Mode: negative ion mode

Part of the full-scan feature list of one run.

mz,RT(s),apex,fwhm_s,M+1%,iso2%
1148.868,1052,5.2e1,4,82,-
1136.844,1052,5.1e1,4,-,-
1282.945,1052,5.1e1,9,-,-
1108.853,1052,4.7e1,4,-,-
929.694,1052,3.0e1,5,-,-
1196.849,1052,2.0e1,3,-,-
1227.937,1052,2.0e1,5,-,-
1034.783,1052,1.9e1,6,-,-
1029.749,1052,1.4e1,6,-,-
846.621,1053,3.2e1,5,-,-
1197.945,1053,2.9e1,4,-,-
1093.815,1053,2.9e1,8,-,-
1057.790,1053,2.1e1,4,-,-
643.429,1053,1.8e1,4,-,-
1129.842,1053,4.1e1,4,-,-
136.894,1053,3.5e1,7,-,-
1701.193,1053,2.5e1,7,-,-
701.507,1053,1.9e1,6,-,-
1323.940,1054,2.5e1,13,-,-
730.542,1054,2.4e1,5,-,-
1137.870,1054,2.2e1,5,-,-
1019.795,1054,2.1e1,5,-,-
527.442,1054,1.9e1,4,-,-
1297.917,1054,2.8e1,8,-,-
1077.791,1054,2.4e1,3,-,-
713.172,1054,2.1e1,8,-,-
735.535,1054,1.7e1,8,-,-
201.860,1055,2.1e1,6,-,-
1153.831,1055,2.1e1,4,-,-
452.334,1056,5.2e1,8,-,-
303.770,1056,3.9e1,3,-,-
216.833,1056,3.8e1,4,-,-
982.791,1056,3.4e1,6,-,-
325.184,1056,2.5e1,4,-,-
130.933,1057,5.5e1,4,-,-
123.904,1057,5.4e1,10,-,-
144.926,1057,4.2e1,14,-,-
1117.856,1057,4.1e1,6,-,-
1113.802,1057,3.3e1,4,-,-
132.931,1057,3.1e1,4,-,-
1142.852,1057,2.7e1,6,-,-
1702.171,1057,1.8e1,5,-,-
1101.821,1057,5.6e1,9,-,-
964.773,1057,3.1e1,5,-,-
219.863,1057,3.0e1,4,-,-
1033.773,1057,2.4e1,7,-,-
1196.878,1057,1.8e1,5,-,-
1227.886,1057,1.6e1,3,-,-
667.497,1057,1.4e1,6,-,-
125.903,1058,4.6e1,6,-,-
692.472,1058,3.8e1,6,-,-
132.927,1058,2.7e1,3,-,-
707.468,1058,2.6e1,4,-,-
1009.754,1058,2.2e1,4,-,-
1130.855,1058,3.4e1,3,-,-
1131.825,1059,3.5e1,3,-,-
627.437,1059,2.4e1,5,-,-
1102.813,1059,5.4e1,4,-,-
1143.861,1059,4.6e1,9,-,-
1145.843,1059,4.6e1,11,-,-
963.770,1059,4.1e1,7,-,-
713.505,1059,4.0e1,10,-,-
982.768,1059,3.8e1,11,-,-
1295.929,1059,3.6e1,9,-,-
1008.782,1059,2.4e1,3,72,-
1069.739,1059,2.3e1,3,-,-
877.664,1059,1.3e1,5,-,-
479.328,1060,4.1e1,4,-,-
1161.885,1060,4.0e1,4,-,-
1155.849,1060,3.2e1,9,-,-
125.899,1060,3.0e1,3,-,-
760.599,1060,2.8e1,4,-,-
977.775,1060,2.3e1,4,-,-
585.413,1060,2.2e1,5,-,-
1076.772,1060,1.9e1,5,-,-
782.596,1060,1.7e1,4,-,-
1175.857,1060,4.1e1,10,-,-
1104.834,1060,3.6e1,5,-,-
1198.915,1060,3.4e1,5,-,-
1012.800,1060,3.2e1,10,98,-
1132.847,1060,3.2e1,7,-,-
1022.789,1060,1.9e1,3,-,-
799.561,1060,1.6e1,3,-,-
1210.876,1061,6.0e1,26,-,-
1212.888,1061,2.7e1,6,-,-
1034.761,1061,2.3e1,5,-,-
785.413,1061,2.2e1,6,-,-
201.858,1061,1.7e1,4,-,-
902.672,1061,5.4e1,7,-,-
1063.777,1061,5.3e1,4,-,-
918.661,1061,4.7e1,7,-,-
1146.847,1061,3.8e1,4,-,-
985.774,1061,3.4e1,5,-,-
909.703,1061,3.0e1,6,-,-
845.622,1061,2.8e1,8,-,-
1310.938,1061,1.8e1,7,-,-
1353.954,1061,1.7e1,5,-,-
1176.897,1062,3.6e1,6,-,-
1352.973,1062,3.0e1,3,-,-
1035.768,1062,2.8e1,8,-,-
1142.858,1062,2.8e1,7,-,-
964.754,1062,2.4e1,7,-,-
923.729,1062,2.2e1,7,-,-
1102.828,1062,5.2e1,10,88,-
1267.905,1062,3.1e1,6,-,-
1151.812,1062,2.6e1,7,-,-
900.653,1062,2.4e1,8,-,-
1325.954,1062,2.3e1,5,-,-
727.493,1062,1.8e1,4,-,-
1123.863,1063,3.4e1,4,-,-
937.639,1063,2.9e1,9,-,-
713.185,1063,2.2e1,7,-,-
1160.847,1063,1.7e1,6,-,-
1045.777,1063,1.5e1,4,-,-
1082.798,1063,1.2e1,5,-,-
807.612,1063,3.8e1,4,-,-
1143.853,1063,3.8e1,3,87,-
1118.843,1063,3.3e1,5,-,-
647.417,1063,2.9e1,3,-,-
998.777,1063,2.6e1,6,-,-
1057.781,1063,2.3e1,4,-,-
1101.816,1064,5.9e1,8,-,-
1131.854,1064,5.2e1,8,-,-
813.417,1064,4.9e1,5,-,-
1065.756,1064,4.8e1,4,-,-
629.459,1064,4.5e1,2,-,-
1223.858,1064,3.0e1,9,-,-
630.445,1064,2.5e1,3,-,-
1224.900,1064,2.4e1,5,-,-
1001.815,1064,1.9e1,5,-,-
1324.951,1064,1.9e1,2,-,-
1047.771,1064,5.1e1,9,-,-
1103.844,1064,4.9e1,7,-,-
144.923,1064,4.8e1,6,-,-
1063.762,1064,4.7e1,5,-,-
1129.846,1064,4.4e1,8,-,-
1173.864,1064,3.3e1,6,-,-
1158.850,1064,2.8e1,8,-,-
531.436,1064,2.4e1,7,-,-
763.571,1064,1.7e1,6,-,-
1161.878,1065,4.8e1,4,-,-
796.387,1065,4.1e1,4,-,-
1049.767,1065,3.6e1,3,-,-
691.527,1065,2.9e1,5,-,-
787.588,1065,1.8e1,3,-,-
883.635,1065,1.3e1,6,-,-
1150.849,1065,2.8e1,6,-,-
1209.880,1066,5.9e1,8,75,-
1282.943,1066,4.8e1,7,-,-
1130.812,1066,3.1e1,4,-,-
994.777,1066,3.0e1,3,-,-
1100.817,1066,2.4e1,3,-,-
1254.909,1066,2.4e1,5,-,-
902.682,1066,6.1e1,8,-,-
101.932,1066,4.9e1,6,-,-
859.557,1066,4.3e1,3,-,-
655.504,1067,4.5e1,4,-,-
1117.834,1067,4.2e1,7,-,-
871.651,1068,5.5e1,5,-,-
485.282,1068,6.2e1,6,-,-
113.928,1068,5.2e1,22,-,-
118.943,1071,4.6e1,2,-,-
103.921,1071,5.6e1,13,-,-
412.759,1072,3.7e1,5,-,-
168.838,1073,3.6e1,3,-,-
482.684,1073,2.8e1,3,-,-
124.892,1073,2.2e1,3,-,-
170.874,1073,5.7e1,3,-,-
289.794,1073,5.5e1,4,-,-
410.762,1073,4.3e1,3,-,-
207.837,1074,5.7e1,3,-,-
159.861,1074,4.2e1,3,-,-
749.535,1074,3.8e1,8,-,-
123.902,1074,3.5e1,3,-,-
153.901,1074,2.4e1,3,-,-
784.513,1074,2.1e1,3,-,-
253.837,1074,6.0e1,6,-,-
138.906,1074,3.5e1,4,-,-
255.834,1074,2.4e1,5,-,-
443.746,1075,3.2e1,4,-,-
661.603,1075,2.8e1,4,-,-
368.761,1075,1.9e1,4,-,-
644.624,1075,5.5e1,3,-,-
538.714,1075,4.6e1,7,-,-
100.932,1075,3.8e1,6,-,-
714.615,1075,3.6e1,3,-,-
543.708,1075,1.9e1,5,-,-
112.986,1076,3.5e1,3,-,-
219.875,1076,2.9e1,7,-,-
725.599,1076,1.9e1,4,-,-
699.624,1076,5.9e1,3,-,-
683.626,1076,5.4e1,5,-,-
560.681,1076,5.4e1,4,-,-
408.767,1076,5.2e1,3,-,-
582.700,1076,5.2e1,8,-,-
523.706,1076,4.3e1,4,-,-
742.564,1076,4.2e1,5,-,-
718.625,1076,4.1e1,3,-,-
346.792,1076,3.5e1,7,-,-
391.779,1076,3.4e1,4,-,-
